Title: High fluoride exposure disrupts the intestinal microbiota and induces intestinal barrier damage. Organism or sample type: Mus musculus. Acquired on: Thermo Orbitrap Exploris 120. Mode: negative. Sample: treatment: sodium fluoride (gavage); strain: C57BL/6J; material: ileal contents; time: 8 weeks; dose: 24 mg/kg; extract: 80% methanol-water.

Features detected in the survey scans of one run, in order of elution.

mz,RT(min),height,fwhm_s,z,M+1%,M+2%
128.0682,4.08,1.2e6,3,-,-,-
373.1855,4.08,6.6e5,6,-,-,-
547.3850,4.08,5.7e5,2,-,-,-
423.0743,4.09,3.2e6,4,1,23,-
448.2362,4.09,1.9e6,6,-,-,-
576.2659,4.09,1.1e6,3,-,-,-
967.5224,4.09,1.0e6,4,-,-,-
409.2580,4.09,8.6e5,2,-,-,-
401.2168,4.09,6.8e5,3,-,-,-
609.3860,4.09,3.7e6,2,1,33,-
269.0449,4.09,2.4e6,5,-,-,-
275.0952,4.09,2.1e6,3,-,-,-
243.0801,4.09,1.1e6,2,-,-,-
503.2313,4.09,1.1e6,5,-,-,-
387.1469,4.09,5.5e5,3,-,-,-
421.2581,4.10,3.1e6,3,1,24,-
458.2752,4.10,2.4e6,4,1,29,-
509.3585,4.10,2.2e6,2,1,37,-
558.2970,4.10,1.2e6,3,-,-,-
480.2954,4.10,8.6e5,2,-,-,-
362.1633,4.10,7.2e5,4,-,-,-
407.0791,4.10,1.9e6,5,-,-,-
554.3136,4.10,1.8e6,2,1,30,-
229.1075,4.10,1.7e6,2,-,-,-
367.0849,4.10,1.2e6,3,-,-,-
952.5430,4.10,8.8e5,2,-,-,-
599.3563,4.10,7.2e5,2,-,-,-
457.2350,4.10,7.0e5,3,-,-,-
162.8386,4.10,6.9e5,5,-,-,-
965.5066,4.10,6.8e5,2,-,-,-
843.5244,4.10,6.1e5,2,-,-,-
485.2744,4.11,3.0e6,3,-,-,-
296.1100,4.11,2.1e6,16,-,-,-
990.6439,4.11,1.2e6,2,1,69,-
145.0867,4.11,9.3e5,3,-,-,-
506.2745,4.11,9.1e5,2,-,-,-
565.4407,4.11,7.5e5,3,-,-,-
930.4862,4.11,6.6e5,2,-,-,-
497.2022,4.11,6.4e5,2,-,-,-
439.2692,4.11,2.2e6,3,1,26,-
